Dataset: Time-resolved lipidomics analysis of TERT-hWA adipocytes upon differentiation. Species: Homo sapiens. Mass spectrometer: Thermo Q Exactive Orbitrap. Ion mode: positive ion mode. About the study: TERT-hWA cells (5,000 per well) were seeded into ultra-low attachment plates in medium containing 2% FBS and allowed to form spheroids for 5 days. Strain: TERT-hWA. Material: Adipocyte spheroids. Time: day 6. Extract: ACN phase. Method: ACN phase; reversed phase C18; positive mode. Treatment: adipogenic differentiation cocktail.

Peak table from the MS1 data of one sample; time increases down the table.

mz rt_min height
703.8678 18.34 3.6e4
787.8420 18.38 6.3e4
828.8107 18.43 1.6e5
332.9159 18.43 6.1e4
402.8250 18.43 4.8e4
439.8724 18.43 4.6e4
672.5264 18.47 4.7e4
291.1934 18.47 4.1e4
319.2845 18.47 3.8e4
974.8150 18.52 6.9e4
352.1031 18.52 6.6e4
820.7789 18.52 6.1e4
321.2054 18.52 4.7e4
563.8223 18.52 4.5e4
556.9439 18.60 4.4e4
322.2955 18.60 4.3e4
253.1049 18.60 4.1e4
448.2915 18.60 3.7e4
286.2744 18.69 5.1e4
267.2321 18.69 4.4e4
384.3475 18.69 4.3e4
557.8640 18.69 4.0e4
315.1498 18.74 4.7e4
305.2521 18.78 5.1e4
606.7878 18.78 4.0e4
555.1772 18.78 3.8e4
304.2123 18.83 4.6e4
536.8033 18.87 4.7e4
538.8005 18.87 4.6e4
301.1630 18.87 4.1e4
342.3006 18.87 3.6e4
375.2143 18.91 5.1e4
421.8891 18.91 4.4e4
368.4254 18.91 4.3e4
322.2228 18.96 4.3e4
457.3504 18.96 4.2e4
291.1935 18.96 4.2e4
468.8904 19.00 5.0e4
344.0351 19.00 4.9e4
487.3610 19.09 3.8e4
328.3214 19.18 3.9e4
684.8041 19.22 8.3e4
268.1547 19.22 6.1e4
319.2845 19.22 4.7e4
283.9733 19.22 4.4e4
441.2106 19.22 4.3e4
446.8883 19.27 8.7e4
613.1838 19.27 4.3e4
358.8542 19.31 4.4e4
392.2289 19.31 4.2e4
626.8453 19.36 1.2e5
321.2405 19.36 4.7e4
563.3709 19.36 4.6e4
315.1500 19.36 4.3e4
369.2980 19.36 4.3e4
286.1655 19.36 4.0e4
267.2686 19.36 3.6e4
896.7984 19.40 1.0e5
544.8924 19.40 5.2e4
556.9441 19.40 4.1e4
557.8642 19.40 3.8e4
327.3819 19.44 5.4e4
628.1939 19.44 4.7e4
351.1783 19.44 4.6e4
701.4094 19.44 4.3e4
371.8850 19.44 3.5e4
295.9427 19.49 5.4e4
888.7670 19.49 4.7e4
845.8005 19.53 6.6e4
377.3268 19.53 6.0e4
305.2522 19.53 5.3e4
464.2936 19.53 3.9e4
538.1466 19.58 3.8e4
536.8034 19.62 4.9e4
253.1049 19.62 4.2e4
381.3413 19.62 4.2e4
253.1207 19.62 4.0e4
898.7901 19.67 1.2e5
700.6281 19.67 1.1e5
903.7413 19.67 1.1e5
378.9008 19.67 9.6e4
750.5594 19.67 4.7e4
384.3476 19.67 4.5e4
851.7105 19.71 6.2e4
1032.7738 19.71 5.2e4
846.7552 19.71 4.8e4
300.2538 19.71 4.8e4
336.2383 19.71 4.3e4
307.3041 19.71 4.1e4
659.5143 19.71 3.8e4
872.7713 19.80 1.1e5
694.8331 19.80 9.3e4
964.7861 19.80 7.5e4
284.2224 19.80 3.6e4
877.7262 19.84 1.1e5
773.6642 19.84 5.5e4
803.5445 19.84 4.9e4
322.2956 19.84 4.9e4
563.8223 19.84 4.7e4
582.8635 19.84 4.1e4
